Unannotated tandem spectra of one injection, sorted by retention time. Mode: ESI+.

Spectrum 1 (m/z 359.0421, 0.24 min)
96.920,6% / 98.919,1% / 112.895,4% / 114.889,1% / 126.972,1% / 138.052,3% / 164.930,2% / 165.008,1% / 175.044,3% / 177.960,2%
186.908,1% / 196.880,1% / 198.980,1% / 199.986,4% / 204.022,3% / 216.921,1% / 220.967,2% / 226.008,2% / 232.895,6% / 238.881,1%
255.026,3% / 257.056,1% / 269.049,25% / 270.052,1% / 271.013,1% / 283.025,1% / 287.055,2% / 288.850,1% / 301.033,6% / 302.071,1%
313.011,1% / 315.055,6% / 316.050,1% / 319.043,1% / 322.970,1% / 359.044,100%

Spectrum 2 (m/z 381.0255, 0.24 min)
80.948,28% / 82.945,17% / 140.902,4% / 148.028,4% / 160.033,2% / 164.930,11% / 196.864,5% / 198.834,3% / 198.860,10% / 199.989,12%
200.859,5% / 200.880,4% / 201.038,4% / 202.869,2% / 203.051,100% / 204.057,7% / 206.891,3% / 207.019,7% / 212.971,3% / 214.888,12%
221.059,3% / 254.822,4% / 256.819,3% / 276.949,4% / 286.933,3% / 306.879,3% / 311.050,4% / 323.018,4% / 337.035,8% / 345.113,2%
348.042,4% / 379.017,3% / 381.025,39%

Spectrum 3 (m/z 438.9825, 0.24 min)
80.948,22% / 82.943,10% / 112.893,4% / 114.894,3% / 148.032,3% / 164.890,3% / 164.931,5% / 170.853,3% / 193.039,5% / 196.859,7%
198.863,14% / 200.853,4% / 200.991,3% / 206.894,5% / 207.007,5% / 254.815,3% / 256.825,3% / 262.879,3% / 263.984,4% / 272.850,4%
280.017,3% / 282.856,3% / 298.850,4% / 312.787,3% / 323.023,3% / 341.003,3% / 342.979,3% / 381.022,18% / 396.990,7% / 399.002,3%
402.851,3% / 402.940,3% / 403.005,100% / 404.011,19% / 405.004,5% / 411.007,3%

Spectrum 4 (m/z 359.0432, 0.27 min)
124.002,1% / 126.970,1% / 132.004,2% / 134.019,1% / 160.031,1% / 164.028,1% / 178.013,1% / 180.022,1% / 185.957,1% / 199.989,8%
203.084,1% / 204.024,4% / 214.000,1% / 226.004,2% / 228.021,1% / 233.041,1% / 241.018,1% / 244.008,1% / 244.128,1% / 253.051,1%
255.035,5% / 256.036,2% / 257.022,1% / 257.050,2% / 258.053,1% / 259.267,1% / 269.049,22% / 270.053,1% / 271.069,1% / 272.077,1%
287.058,3% / 297.054,1% / 301.035,9% / 315.057,3% / 316.055,1% / 359.044,100%

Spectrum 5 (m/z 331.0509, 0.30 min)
84.999,3% / 98.977,2% / 114.022,2% / 137.110,2% / 146.019,3% / 163.053,1% / 173.028,2% / 173.093,3% / 183.042,2% / 189.028,1%
194.040,3% / 199.043,4% / 199.075,3% / 203.052,3% / 207.040,5% / 208.014,2% / 214.058,2% / 217.083,2% / 225.049,3% / 226.058,2%
233.053,1% / 234.924,3% / 239.030,2% / 243.062,5% / 251.035,2% / 261.077,2% / 269.046,8% / 285.872,2% / 287.058,17% / 288.051,6%
294.066,2% / 305.066,14% / 306.063,2% / 311.017,2% / 329.096,2% / 331.051,100%

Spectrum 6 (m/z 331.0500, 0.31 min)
124.005,2% / 154.023,4% / 172.028,2% / 181.032,4% / 181.066,4% / 182.012,2% / 183.041,6% / 197.064,3% / 199.073,2% / 200.025,3%
207.047,3% / 208.087,2% / 210.021,2% / 214.013,2% / 217.080,2% / 225.049,4% / 232.045,2% / 234.920,3% / 243.000,3% / 243.062,14%
244.066,2% / 251.037,5% / 252.033,2% / 261.073,9% / 269.045,5% / 270.049,3% / 273.106,2% / 276.151,2% / 281.814,4% / 285.042,2%
287.053,18% / 288.051,2% / 288.132,3% / 305.064,20% / 321.063,2% / 331.051,100%

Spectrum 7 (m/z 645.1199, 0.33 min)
219.058,2% / 293.076,2% / 315.078,9% / 352.986,7% / 353.030,100% / 354.037,10% / 355.033,6% / 359.040,4% / 371.036,3% / 372.040,4%
645.119,23%

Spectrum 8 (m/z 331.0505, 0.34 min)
92.926,2% / 109.992,2% / 126.018,2% / 152.067,3% / 160.061,2% / 164.028,3% / 164.928,3% / 179.008,2% / 179.048,3% / 180.021,2%
181.061,2% / 191.035,2% / 198.006,2% / 199.076,6% / 213.060,2% / 217.085,2% / 225.057,5% / 231.061,2% / 243.065,13% / 244.004,2%
246.930,2% / 249.983,2% / 251.036,5% / 261.080,3% / 269.044,4% / 271.052,2% / 279.091,3% / 286.974,2% / 287.053,16% / 289.026,2%
305.064,16% / 306.056,2% / 312.018,2% / 317.053,3% / 329.091,2% / 331.053,100%

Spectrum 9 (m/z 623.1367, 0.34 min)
274.950,5% / 287.051,6% / 287.940,5% / 289.939,10% / 305.065,17% / 315.080,7% / 316.996,4% / 331.048,100% / 331.955,5% / 332.051,6%
335.040,5% / 337.057,10% / 349.053,15% / 365.021,7% / 393.968,13% / 413.976,6% / 415.967,5% / 457.988,7% / 475.986,5% / 477.991,9%
540.001,43% / 541.006,8% / 558.018,17% / 560.015,5% / 621.288,7% / 623.139,29%

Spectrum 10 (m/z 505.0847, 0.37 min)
149.015,9% / 160.038,9% / 176.061,7% / 182.044,11% / 196.869,6% / 203.086,8% / 204.063,8% / 207.024,9% / 221.045,6% / 231.070,5%
247.066,8% / 248.068,8% / 275.995,5% / 281.037,9% / 316.054,9% / 323.027,14% / 336.017,10% / 337.060,100% / 338.061,17% / 359.071,5%
375.014,21% / 375.992,6% / 376.029,5% / 377.012,6% / 389.971,9% / 417.950,11% / 450.038,6% / 489.991,6% / 490.030,9% / 494.071,5%

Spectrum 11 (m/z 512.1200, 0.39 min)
138.057,9% / 165.032,9% / 182.009,7% / 204.059,8% / 225.055,5% / 243.060,14% / 267.058,7% / 287.055,5% / 289.054,4% / 305.067,16%
306.067,7% / 318.077,4% / 324.009,7% / 331.045,100% / 332.042,10% / 333.045,5% / 333.977,3% / 334.008,5% / 337.051,13% / 349.057,8%
356.106,8% / 378.015,5% / 378.392,4% / 382.292,4% / 383.031,6% / 384.049,6% / 396.983,6% / 448.016,7% / 451.071,7% / 494.018,7%

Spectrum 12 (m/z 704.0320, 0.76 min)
158.967,5% / 504.725,6% / 508.935,5% / 520.990,5% / 536.809,5% / 539.823,4% / 542.942,3% / 548.942,4% / 574.324,3% / 589.887,6%
643.875,4% / 643.940,10% / 644.018,100% / 645.010,24% / 646.477,5% / 648.042,5% / 685.956,4% / 688.917,4% / 690.845,6%

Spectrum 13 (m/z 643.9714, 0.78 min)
226.886,61% / 306.827,48% / 342.737,36% / 382.832,55% / 396.985,57% / 398.878,70% / 417.992,64% / 470.953,39% / 492.932,100% / 506.738,80%
519.872,70% / 544.780,59% / 563.964,50% / 613.983,39%

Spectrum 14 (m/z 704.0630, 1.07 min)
82.911,5% / 84.083,4% / 86.098,5% / 156.946,4% / 299.018,4% / 341.230,6% / 502.870,4% / 530.073,4% / 602.007,7% / 610.990,3%
638.267,2% / 643.840,3% / 644.014,100% / 644.302,3% / 644.580,2% / 644.948,4% / 645.011,11% / 646.675,3% / 647.896,4% / 673.944,3%
685.959,3%

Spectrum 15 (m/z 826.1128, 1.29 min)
89.991,6% / 147.055,8% / 188.074,9% / 205.095,17% / 206.103,5% / 352.943,5% / 434.908,4% / 505.986,4% / 584.878,5% / 607.032,4%
609.975,8% / 622.029,100% / 622.996,6% / 623.040,4% / 626.874,6% / 644.000,5% / 646.856,6% / 647.016,5% / 680.905,11% / 699.005,7%
706.883,5% / 711.115,4% / 726.792,3% / 762.934,5% / 767.087,7% / 797.533,4%

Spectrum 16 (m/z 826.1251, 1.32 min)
83.021,5% / 144.079,5% / 188.070,16% / 205.099,17% / 225.989,6% / 249.051,4% / 384.956,6% / 393.974,4% / 426.945,3% / 428.113,4%
507.380,3% / 526.916,5% / 598.770,3% / 621.897,3% / 622.029,100% / 623.034,32% / 624.034,3% / 625.623,3% / 634.869,4% / 644.031,3%
670.849,4% / 671.165,7% / 676.814,6% / 685.003,3% / 706.000,3% / 714.800,4% / 714.945,3% / 740.747,3% / 744.013,3% / 753.896,3%
762.995,5% / 777.986,4% / 786.031,5% / 792.947,4% / 794.256,4%

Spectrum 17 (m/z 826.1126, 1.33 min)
118.066,3% / 188.070,43% / 189.073,4% / 205.049,6% / 205.095,51% / 249.055,9% / 250.914,4% / 384.969,3% / 411.994,3% / 418.858,7%
418.919,4% / 458.990,4% / 528.935,4% / 532.810,8% / 541.003,4% / 554.059,6% / 597.974,5% / 608.036,4% / 613.749,3% / 617.997,3%
622.033,100% / 622.966,4% / 623.036,24% / 626.509,3% / 644.014,13% / 663.758,5% / 665.866,6% / 688.940,4% / 704.788,5% / 707.401,7%
718.890,4% / 735.104,4% / 741.035,5% / 747.088,3% / 753.094,3% / 763.174,4%

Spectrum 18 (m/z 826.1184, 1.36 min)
118.067,4% / 188.069,11% / 189.075,4% / 196.966,3% / 201.078,5% / 203.053,5% / 205.055,3% / 205.095,38% / 206.094,3% / 226.944,3%
249.056,4% / 277.962,6% / 340.028,4% / 351.957,3% / 390.968,4% / 393.966,3% / 397.050,4% / 470.120,4% / 493.982,4% / 495.870,3%
532.955,4% / 543.099,6% / 558.015,4% / 621.161,4% / 621.203,3% / 622.027,100% / 623.027,28% / 627.008,4% / 628.015,4% / 636.872,4%
647.532,3% / 671.887,2% / 720.492,4% / 736.017,4% / 753.164,2% / 806.910,6%

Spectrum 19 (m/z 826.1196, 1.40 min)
175.034,2% / 188.070,19% / 189.074,3% / 205.093,15% / 206.103,5% / 249.064,5% / 402.998,3% / 521.652,3% / 525.070,2% / 536.112,2%
540.002,3% / 565.053,3% / 571.154,3% / 621.884,3% / 622.029,100% / 623.028,6% / 626.295,2% / 644.009,6% / 771.181,3%

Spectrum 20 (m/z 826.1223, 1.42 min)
188.069,33% / 205.095,24% / 206.101,6% / 227.082,2% / 334.941,4% / 436.043,2% / 437.092,2% / 455.995,5% / 457.989,2% / 477.984,7%
502.111,3% / 558.008,3% / 596.918,4% / 614.494,3% / 622.027,100% / 623.025,10% / 624.046,3% / 624.069,3% / 644.027,4% / 651.064,2%
668.125,2% / 695.209,2% / 701.390,2% / 706.916,3% / 712.879,3% / 725.083,2% / 727.112,2% / 757.097,3%

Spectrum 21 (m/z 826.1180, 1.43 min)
146.054,3% / 159.091,3% / 170.058,3% / 188.068,22% / 205.097,47% / 206.103,9% / 227.082,3% / 252.998,2% / 299.975,4% / 329.952,3%
331.951,3% / 369.432,3% / 385.041,3% / 464.008,5% / 518.113,3% / 543.118,2% / 558.015,3% / 558.055,2% / 598.547,3% / 616.837,2%
621.375,2% / 622.027,100% / 622.967,2% / 623.031,26% / 624.014,3% / 626.457,2% / 696.188,4% / 707.550,2% / 710.690,3% / 715.971,2%
722.161,2% / 808.001,2%

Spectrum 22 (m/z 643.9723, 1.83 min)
82.944,96% / 308.900,50% / 337.031,100% / 382.054,34% / 490.912,36% / 511.871,40% / 515.917,84% / 532.057,68% / 552.859,92% / 584.888,36%
590.526,52% / 639.036,52%

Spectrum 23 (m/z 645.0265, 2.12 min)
161.015,86% / 180.910,74% / 356.901,56% / 391.925,70% / 410.800,47% / 411.913,58% / 431.014,72% / 439.012,81% / 449.860,51% / 450.929,51%
475.948,74% / 478.818,58% / 479.803,77% / 498.862,40% / 512.951,60% / 550.926,58% / 552.137,51% / 556.930,100% / 583.997,56% / 636.934,79%
640.045,42%

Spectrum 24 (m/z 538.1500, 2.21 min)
131.068,6% / 136.074,4% / 151.099,30% / 165.064,5% / 168.110,14% / 169.107,5% / 169.965,6% / 180.043,6% / 182.039,5% / 195.019,4%
198.022,5% / 198.058,100% / 199.064,13% / 200.045,5% / 222.967,6% / 283.166,4% / 287.000,5% / 288.883,3% / 313.950,4% / 326.931,7%
341.091,4% / 350.915,5% / 402.929,5% / 405.965,3% / 467.129,4% / 468.954,5% / 476.979,4% / 488.510,9% / 492.954,9% / 516.583,6%
517.428,3% / 520.118,4% / 538.156,12%

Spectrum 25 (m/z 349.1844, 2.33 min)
80.946,11% / 201.122,6% / 210.159,7% / 225.013,7% / 225.982,9% / 232.937,14% / 232.994,9% / 237.084,8% / 244.973,17% / 267.943,6%
271.056,7% / 273.041,8% / 279.074,10% / 280.947,7% / 286.010,10% / 299.019,9% / 308.117,15% / 322.022,7% / 349.182,100%

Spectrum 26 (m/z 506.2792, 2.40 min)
129.109,13% / 147.073,23% / 156.101,13% / 159.089,18% / 187.143,13% / 191.094,12% / 232.120,12% / 271.110,13% / 281.178,13% / 288.196,17%
323.693,12% / 340.129,12% / 342.203,11% / 345.204,18% / 352.957,11% / 368.222,12% / 398.266,11% / 401.304,13% / 406.898,14% / 423.447,12%
444.243,11% / 450.241,14% / 459.246,22% / 470.304,11% / 481.747,11% / 484.228,12% / 488.328,36% / 495.037,17% / 499.977,13% / 501.768,12%
502.029,15% / 502.324,14% / 502.531,18% / 502.940,24% / 506.279,100%

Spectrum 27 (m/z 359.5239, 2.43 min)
86.060,20% / 112.085,14% / 120.079,100% / 157.110,17% / 175.119,31% / 179.090,17% / 185.093,15% / 195.111,12% / 207.121,12% / 210.124,58%
210.171,16% / 216.126,17% / 232.998,22% / 235.105,25% / 237.136,17% / 254.135,22% / 255.167,16% / 256.164,23% / 289.008,18% / 291.160,14%
292.007,18% / 306.194,13% / 307.165,19% / 315.660,17% / 322.187,45% / 329.671,27% / 332.982,13% / 351.071,16% / 353.300,12% / 353.855,43%
356.944,15%

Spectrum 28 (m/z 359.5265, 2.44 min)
102.090,10% / 120.043,10% / 120.081,100% / 121.083,11% / 122.087,11% / 144.078,8% / 146.115,16% / 167.086,8% / 169.105,15% / 170.110,28%
172.082,9% / 175.117,24% / 190.097,20% / 210.122,29% / 211.139,15% / 217.132,18% / 246.119,9% / 254.157,22% / 258.940,8% / 263.710,9%
268.127,12% / 272.149,19% / 281.164,8% / 290.159,13% / 297.114,16% / 305.162,9% / 322.184,30% / 332.169,9% / 353.837,10% / 357.899,12%

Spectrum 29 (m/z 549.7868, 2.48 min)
83.019,6% / 86.098,4% / 110.071,17% / 138.072,5% / 145.082,4% / 156.112,4% / 159.093,11% / 165.077,4% / 175.119,13% / 195.087,8%
216.101,4% / 228.096,2% / 235.981,4% / 268.980,3% / 280.250,3% / 306.141,5% / 310.850,4% / 314.204,4% / 314.996,6% / 324.139,3%
325.116,3% / 389.871,4% / 394.994,6% / 398.972,2% / 433.003,3% / 462.181,3% / 464.977,4% / 473.737,4% / 481.248,3% / 492.839,4%
503.383,3% / 528.955,3% / 537.770,3% / 540.793,4% / 546.524,2% / 549.786,100%

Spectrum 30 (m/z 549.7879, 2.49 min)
110.073,41% / 138.066,11% / 159.091,12% / 179.102,7% / 222.098,12% / 226.099,5% / 227.168,7% / 246.170,8% / 271.039,9% / 272.156,10%
279.157,15% / 288.127,11% / 296.146,17% / 311.978,10% / 314.988,10% / 324.144,20% / 325.148,10% / 385.132,6% / 387.129,7% / 392.108,9%
400.365,7% / 453.913,6% / 458.732,15% / 464.817,10% / 481.961,7% / 493.020,11% / 499.720,10% / 500.973,7% / 506.867,8% / 522.023,10%
533.134,7% / 536.012,8% / 549.790,100%

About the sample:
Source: Homo sapiens
Mass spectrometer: maXis
Preparation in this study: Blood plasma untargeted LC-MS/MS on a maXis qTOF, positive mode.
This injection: material: blood plasma; method: LC-MS/MS positive mode maXis; treatment: probe drugs (omeprazole, dextromethorphan, caffeine, midazolam); time: 480 min after dosing; clinical group: after antibiotics
Study: INN - Drug Metabolism Blood
Tags: blood, human, mass spectrometry, metabolomics, untargeted, drug metabolism
Accession: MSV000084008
